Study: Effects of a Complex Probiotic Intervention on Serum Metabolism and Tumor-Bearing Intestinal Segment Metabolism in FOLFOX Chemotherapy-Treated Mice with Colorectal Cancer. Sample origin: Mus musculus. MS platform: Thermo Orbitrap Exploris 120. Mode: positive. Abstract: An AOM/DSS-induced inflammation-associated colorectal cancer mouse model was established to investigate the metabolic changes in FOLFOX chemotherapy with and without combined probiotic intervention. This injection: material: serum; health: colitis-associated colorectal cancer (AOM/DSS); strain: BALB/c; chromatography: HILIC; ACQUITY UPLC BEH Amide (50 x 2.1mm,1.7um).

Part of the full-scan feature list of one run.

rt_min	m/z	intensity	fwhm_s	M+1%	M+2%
2.58	359.125	1.9e5	3	-	-
2.58	256.118	1.9e5	3	-	-
2.58	286.036	1.7e5	3	-	-
2.58	358.207	1.4e5	3	-	-
2.58	260.053	1.3e5	3	-	-
2.58	85.027	1.2e5	3	-	-
2.58	402.098	1.0e5	2	-	-
2.58	156.077	9.3e4	7	-	-
2.58	111.016	9.1e4	3	-	-
2.58	289.011	8.6e4	4	-	-
2.58	118.065	8.0e4	7	-	-
2.58	446.136	8.0e4	5	-	-
2.58	162.055	7.6e4	12	-	-
2.58	302.064	7.6e4	3	-	-
2.58	270.110	7.5e4	3	-	-
2.58	288.087	5.1e4	4	-	-
2.59	369.112	4.0e5	3	-	-
2.59	210.050	3.8e5	3	-	-
2.59	264.054	3.7e5	3	-	-
2.59	148.114	3.4e5	10	-	-
2.59	213.064	2.1e5	3	-	-
2.59	248.077	2.0e5	3	-	-
2.59	245.060	2.0e5	3	-	-
2.59	282.027	1.9e5	3	-	-
2.59	391.094	1.9e5	3	-	-
2.59	171.113	1.8e5	11	-	-
2.59	402.233	1.3e5	3	-	-
2.59	518.213	1.2e5	2	-	-
2.59	226.024	1.1e5	3	-	-
2.59	480.199	8.6e4	3	-	-
2.59	283.175	5.9e4	40	-	-
2.59	546.283	5.9e4	9	-	-
2.60	261.217	3.2e5	3	-	-
2.60	333.171	1.2e5	3	-	-
2.60	113.163	9.9e4	5	-	-
2.60	612.183	7.4e4	9	-	-
2.61	270.202	1.7e6	3	10	-
2.61	243.183	1.4e6	3	-	-
2.61	245.180	3.9e5	3	-	-
2.61	335.128	3.1e5	3	-	-
2.61	249.061	2.1e5	3	-	-
2.61	207.207	1.5e5	3	-	-
2.61	408.123	9.9e4	3	-	-
2.61	357.109	6.3e4	3	-	-
2.61	716.551	5.9e4	5	-	-
2.63	198.974	3.6e5	3	-	-
2.63	146.060	2.8e5	4	-	-
2.63	170.060	2.8e5	3	-	-
2.63	243.053	2.8e5	3	-	-
2.63	342.170	2.8e5	3	-	-
2.63	345.188	2.1e5	3	-	-
2.63	255.119	1.1e5	10	-	-
2.63	611.185	1.1e5	5	-	-
2.63	132.094	1.0e5	4	-	-
2.63	319.153	9.7e4	3	-	-
2.63	348.206	7.2e4	3	-	-
2.63	644.494	6.1e4	13	-	-
2.63	515.191	5.7e4	3	-	-
2.64	132.095	2.1e5	3	-	-
2.64	155.010	2.1e5	3	-	-
2.64	459.250	1.4e5	10	-	-
2.64	214.948	1.2e5	3	-	-
2.64	233.088	9.2e4	5	-	-
2.64	232.103	7.9e4	7	-	-
2.64	250.038	7.5e4	5	-	-
2.64	303.065	7.2e4	8	-	-
2.64	134.114	6.4e4	5	-	-
2.64	759.222	5.2e4	7	-	-
2.65	247.201	2.4e6	3	11	-
2.65	230.242	1.4e6	3	8	-
2.65	132.107	2.9e5	13	-	-
2.65	167.048	2.7e5	10	-	-
2.65	222.183	2.6e5	3	-	-
2.65	242.100	2.2e5	4	-	-
2.65	148.133	6.1e4	4	-	-
2.65	624.236	5.5e4	8	-	-
2.66	261.181	2.1e6	3	12	-
2.66	244.221	1.6e6	3	9	-
2.66	266.203	1.4e6	3	9	-
2.66	220.118	1.4e6	3	-	-
2.66	283.163	9.8e5	3	-	-
2.66	216.054	6.6e5	3	-	-
2.66	209.092	3.0e5	6	-	-
2.66	200.077	2.2e5	3	-	-
2.66	282.177	2.2e5	3	-	-
2.66	182.058	1.9e5	3	-	-
2.66	299.137	1.7e5	3	-	-
2.66	294.213	1.3e5	3	-	-
2.66	234.027	1.2e5	3	-	-
2.66	202.107	1.2e5	3	-	-
2.66	319.197	1.2e5	3	-	-
2.66	287.196	9.1e4	2	-	-
2.66	184.097	7.8e4	3	-	-
2.66	246.182	7.3e4	5	-	-
2.66	441.239	6.7e4	5	-	-
2.66	193.154	5.7e4	3	-	-
2.67	338.150	3.1e5	3	24	-
2.67	202.155	2.4e5	4	-	-
2.67	149.125	2.0e5	4	-	-
2.67	104.081	1.9e5	4	-	-
2.67	165.098	1.8e5	3	-	-
2.67	234.127	1.8e5	3	-	-
2.67	104.136	1.7e5	6	-	-
2.67	289.198	1.5e5	3	-	-
2.67	141.005	1.1e5	14	-	-
2.67	191.150	8.7e4	3	-	-
2.67	307.122	7.6e4	3	-	-
2.67	126.136	7.4e4	3	-	-
2.67	476.277	6.8e4	10	-	-
2.67	172.119	6.1e4	3	-	-
2.68	176.139	8.2e5	6	8	-
2.68	247.176	4.5e5	4	-	-
2.68	292.198	3.8e5	3	-	-
2.68	199.999	2.6e5	23	-	-
2.68	417.240	1.9e5	10	-	-
2.68	435.251	1.6e5	8	-	-
2.68	200.997	1.6e5	23	-	-
2.68	452.277	1.2e5	6	-	-
2.68	206.150	1.0e5	6	-	-
2.68	337.187	1.0e5	4	-	-
2.68	192.065	8.3e4	6	-	-
2.68	307.177	7.8e4	3	-	-
2.68	308.160	7.0e4	3	-	-
2.69	177.135	5.5e5	4	-	-
2.69	244.177	3.1e5	4	-	-
2.69	273.135	6.7e4	3	-	-
2.69	393.239	6.4e4	6	-	-
2.71	202.119	1.4e6	6	8	-
2.71	213.063	3.5e5	6	-	-
2.71	183.062	2.8e5	4	-	-
2.71	229.037	2.3e5	4	-	-
2.71	180.978	1.7e5	8	-	-
2.71	343.155	1.3e5	3	-	-
2.71	85.076	1.3e5	17	-	-
2.71	199.101	6.7e4	5	-	-
2.71	205.044	6.7e4	3	-	-
2.71	457.233	6.2e4	8	-	-
2.72	178.086	1.9e6	4	10	-
2.72	142.035	3.2e5	38	-	-
2.72	116.107	1.9e5	4	-	-
2.72	349.166	1.2e5	8	-	-
2.72	131.082	1.2e5	6	-	-
2.72	176.066	1.2e5	9	-	-
2.72	170.129	1.0e5	10	-	-
2.72	159.113	9.5e4	12	-	-
2.72	236.074	9.1e4	6	-	-
2.72	221.018	9.0e4	3	-	-
2.72	192.089	7.5e4	6	-	-
2.72	160.097	7.1e4	3	-	-
2.73	140.002	2.3e6	24	-	-
2.73	181.028	1.1e6	16	8	-
2.73	165.051	9.3e5	17	11	-
2.73	230.070	4.2e5	4	9	-
2.73	176.071	3.5e5	8	-	-
2.73	223.108	2.7e5	3	-	-
2.73	342.170	2.6e5	4	-	-
2.73	223.084	2.4e5	6	-	-
2.73	214.092	2.3e5	4	-	-
2.73	260.074	2.3e5	7	-	-
2.73	248.043	1.9e5	4	-	-
2.73	301.143	1.7e5	3	-	-
2.73	252.102	1.2e5	4	-	-
2.73	337.142	1.2e5	3	-	-
2.73	271.096	1.2e5	10	-	-
2.73	252.052	1.2e5	6	-	-
2.73	276.048	1.0e5	4	-	-
2.73	87.094	9.0e4	5	-	-
2.73	312.156	8.8e4	4	-	-
2.73	260.053	8.4e4	4	-	-
2.73	416.261	8.3e4	4	-	-
2.73	80.049	8.1e4	5	-	-
2.73	566.345	8.1e4	3	-	-
2.73	229.086	7.6e4	5	-	-
2.73	288.253	7.5e4	3	-	-
2.73	171.092	7.3e4	9	-	-
2.73	176.983	6.9e4	13	-	-
2.74	130.086	2.5e6	10	7	11
2.74	152.071	9.4e5	3	-	-
2.74	117.048	9.2e5	9	-	-
2.74	113.071	4.7e5	10	-	-
2.74	394.115	4.2e5	3	-	-
2.74	268.129	2.7e5	3	-	-
2.74	193.097	2.4e5	8	-	-
2.74	169.076	2.1e5	14	-	-
2.74	152.079	1.7e5	6	-	-
2.74	163.050	1.4e5	18	-	-
2.74	128.082	1.4e5	19	-	-
2.74	87.055	9.4e4	19	-	-
2.74	187.048	7.9e4	10	-	-
2.75	70.065	7.7e5	14	7	-
2.75	158.013	6.1e5	39	-	-
2.75	108.056	5.6e5	14	-	-
2.75	83.060	5.1e5	20	-	-
2.75	411.050	4.6e5	3	-	-
2.75	199.001	4.3e5	23	-	-
2.75	427.024	3.7e5	3	-	-
2.75	98.975	3.7e5	31	-	-
2.75	533.151	3.0e5	3	-	-
2.75	124.024	2.4e5	22	-	-
2.75	150.113	2.3e5	3	-	-
2.75	97.040	1.6e5	14	-	-
2.75	323.000	1.5e5	3	-	-
2.75	243.984	1.4e5	3	-	-
2.75	610.054	1.4e5	3	-	-
2.75	228.010	1.0e5	4	-	-
2.75	81.045	9.7e4	19	-	-
2.75	166.097	8.8e4	6	-	-
2.75	182.081	5.6e4	4	-	-
2.76	191.105	1.0e6	6	9	-
2.76	161.071	1.0e6	4	-	-
2.76	276.181	7.2e5	3	-	-
2.76	89.071	7.1e5	12	-	-
2.76	72.081	5.5e5	6	-	-
2.76	269.090	5.5e5	3	-	-
2.76	231.134	5.4e5	3	-	-
2.76	174.079	4.5e5	6	-	-
2.76	221.042	2.9e5	4	-	-
2.76	365.047	2.8e5	3	-	-
2.76	274.274	2.7e5	19	20	-
2.76	517.174	2.7e5	5	-	-
2.76	349.073	2.5e5	5	-	-
2.76	129.066	2.5e5	18	-	-
2.76	98.071	2.5e5	19	-	-
2.76	175.087	2.4e5	12	-	-
2.76	110.071	2.3e5	18	-	-
2.76	97.076	2.1e5	21	-	-
2.76	146.081	2.0e5	3	-	-
2.76	172.063	1.9e5	5	-	-
2.76	261.144	1.9e5	3	-	-
2.76	112.062	1.9e5	16	-	-
2.76	192.113	1.5e5	7	-	-
2.76	249.037	1.5e5	8	-	-
2.76	144.113	1.5e5	19	-	-
2.76	332.134	1.4e5	7	-	-
2.76	125.071	1.3e5	19	-	-
2.76	260.176	1.0e5	3	-	-
2.76	126.066	1.0e5	16	-	-
2.76	189.135	9.9e4	6	-	-
2.76	206.093	9.2e4	11	-	-
2.76	99.055	9.0e4	18	-	-
2.76	183.088	7.7e4	5	-	-
2.76	105.066	6.7e4	3	-	-
2.76	238.191	6.0e4	8	-	-
2.76	124.051	5.6e4	6	-	-
2.76	202.180	5.2e4	11	-	-
2.78	230.139	2.6e6	3	-	-
2.78	220.108	2.3e6	10	12	-
2.78	191.082	2.1e6	6	11	-
2.78	196.023	1.7e6	5	-	-
2.78	253.116	1.5e6	3	-	-
2.78	233.063	1.0e6	5	-	-
2.78	165.066	2.9e5	18	-	-
2.78	86.060	2.8e5	3	-	-
2.78	302.160	2.0e5	3	-	-
2.78	237.098	1.8e5	6	-	-
2.78	150.078	1.7e5	3	-	-
2.78	162.055	1.7e5	6	-	-
2.78	174.055	1.7e5	8	-	-
2.78	145.076	1.4e5	6	-	-
2.78	126.991	1.3e5	10	-	-
2.78	198.021	1.2e5	5	-	-
2.78	299.100	1.2e5	3	-	-
2.78	262.069	1.0e5	3	-	-
2.78	345.135	1.0e5	9	-	-
2.78	265.116	9.1e4	7	-	-
2.78	185.071	8.8e4	10	-	-
2.78	216.134	8.2e4	8	-	-
2.78	607.078	7.9e4	3	-	-
2.78	363.145	7.8e4	9	-	-
2.78	172.087	7.7e4	5	-	-
2.78	350.112	7.3e4	6	-	-
2.78	487.034	7.0e4	5	-	-
2.78	331.061	6.9e4	5	-	-
2.78	177.069	6.0e4	4	-	-
2.78	200.128	5.7e4	4	-	-
2.78	189.066	5.7e4	8	-	-
2.78	310.235	5.2e4	5	-	-
2.79	180.049	2.3e6	5	5	-
2.79	239.100	1.2e6	3	-	-
2.79	430.316	7.1e5	2	-	-
2.79	224.113	6.6e5	3	-	-
2.79	246.095	5.9e5	4	-	-
2.79	255.074	3.3e5	3	-	-
2.79	386.124	2.2e5	8	-	-
2.79	288.087	2.0e5	14	-	-
2.79	265.592	1.9e5	4	-	-
2.79	291.105	1.8e5	3	-	-
2.79	197.104	1.8e5	3	-	-
2.79	114.055	1.7e5	4	-	-
2.79	347.150	1.5e5	11	-	-
2.79	158.972	1.5e5	23	-	-
2.79	330.098	1.2e5	7	-	-
2.79	379.064	1.1e5	8	-	-
2.79	245.066	1.1e5	5	-	-
2.79	304.062	1.0e5	7	-	-
2.79	457.162	9.5e4	6	-	-
2.79	360.127	9.1e4	14	-	-
2.79	287.093	7.9e4	7	-	-
2.79	252.157	7.9e4	5	-	-
2.79	548.162	7.1e4	5	-	-
2.79	334.138	6.9e4	4	-	-
2.79	100.112	6.5e4	11	-	-
2.80	158.067	2.5e6	4	4	-
2.80	582.121	2.1e6	3	19	-
2.80	383.116	1.6e6	5	14	-
2.80	279.039	1.5e6	6	14	-
2.80	566.143	1.1e6	3	33	-
2.80	323.040	8.7e5	4	-	-
2.80	140.068	7.6e5	5	-	-
2.80	116.047	7.2e5	3	-	-
2.80	402.057	4.0e5	4	-	-
2.80	267.095	3.6e5	3	-	-
2.80	244.079	3.6e5	7	-	-
2.80	156.042	3.2e5	5	-	-
2.80	492.089	3.0e5	3	-	-
2.80	184.003	2.9e5	5	-	-
2.80	363.090	2.8e5	7	-	-
2.80	117.102	2.5e5	8	-	-
2.80	300.024	2.3e5	3	-	-
2.80	219.136	2.3e5	4	-	-
2.80	115.061	2.3e5	4	-	-
2.80	364.177	1.9e5	3	-	-
2.80	386.146	1.7e5	5	-	-
2.80	342.035	1.5e5	3	-	-
2.80	98.035	1.5e5	4	-	-
2.80	339.060	1.5e5	4	-	-
2.80	142.977	1.4e5	6	-	-
2.80	245.075	1.3e5	3	-	-
2.80	264.145	1.3e5	3	-	-
2.80	422.056	1.1e5	3	-	-
2.80	323.083	1.1e5	3	-	-
2.80	184.046	1.1e5	10	-	-
2.80	160.987	9.0e4	3	-	-
2.80	291.033	8.9e4	5	-	-
2.80	178.071	8.6e4	4	-	-
2.80	424.049	8.3e4	3	-	-
2.80	245.112	8.3e4	3	-	-
2.80	187.079	7.6e4	3	-	-
2.80	137.107	7.1e4	9	-	-
2.80	139.531	6.5e4	3	-	-
2.80	412.053	6.2e4	5	-	-
2.80	172.097	5.5e4	9	-	-
2.81	200.044	2.5e6	3	16	-
2.81	462.077	1.6e6	3	14	-
2.81	282.013	1.6e6	4	-	-
2.81	435.058	9.8e5	3	14	34
2.81	263.061	8.9e5	5	22	-
2.81	220.557	8.0e5	4	-	-
2.81	266.036	6.3e5	4	-	-
2.81	278.574	5.4e5	3	18	-
2.81	282.087	4.9e5	3	-	-
2.81	419.080	3.8e5	3	-	-
2.81	151.039	3.6e5	3	-	-
2.81	384.101	3.1e5	3	-	-
2.81	192.055	2.9e5	3	-	-
2.81	446.100	2.8e5	3	-	-
2.81	244.058	2.7e5	3	-	-
2.81	459.102	2.7e5	5	-	-
2.81	281.070	2.6e5	3	-	-
2.81	399.080	2.4e5	5	-	-
2.81	348.078	2.2e5	4	-	-
2.81	587.131	2.1e5	3	-	-
2.81	294.068	2.1e5	4	-	-
2.81	219.019	2.0e5	5	-	-
2.81	158.996	2.0e5	5	-	-
2.81	307.062	1.8e5	3	-	-
2.81	191.039	1.8e5	3	-	-
2.81	421.078	1.7e5	3	-	-
2.81	301.061	1.7e5	3	-	-
2.81	400.569	1.6e5	3	-	-
2.81	307.026	1.5e5	7	-	-
2.81	296.021	1.4e5	3	-	-
2.81	439.073	1.3e5	3	-	-
2.81	143.019	1.2e5	4	-	-
2.81	266.173	1.1e5	14	-	-
2.81	292.051	8.6e4	3	-	-
2.81	260.139	8.0e4	4	-	-
2.81	168.026	7.5e4	3	-	-
2.81	88.087	7.3e4	8	-	-
2.81	219.047	6.4e4	4	-	-
2.82	212.114	2.7e5	3	-	-
2.82	286.090	2.2e5	7	-	-
2.82	245.150	2.1e5	8	-	-
2.82	364.055	1.6e5	4	-	-
2.82	229.155	1.3e5	3	-	-
2.82	282.584	1.3e5	3	-	-
2.82	315.087	9.1e4	6	-	-
2.82	254.994	8.3e4	3	-	-
2.82	429.058	7.3e4	5	-	-
2.82	188.176	6.3e4	7	-	-
2.83	259.115	1.1e6	3	-	-
2.83	552.330	8.0e5	3	-	-
2.83	278.077	7.9e5	4	-	-
2.83	359.125	5.7e5	14	-	-
2.83	274.570	5.5e5	3	21	-
2.83	256.095	3.6e5	6	18	-
2.83	294.050	2.6e5	5	-	-
2.83	302.064	1.4e5	7	-	-
2.83	386.288	1.2e5	7	-	-
2.83	202.069	1.1e5	13	-	-
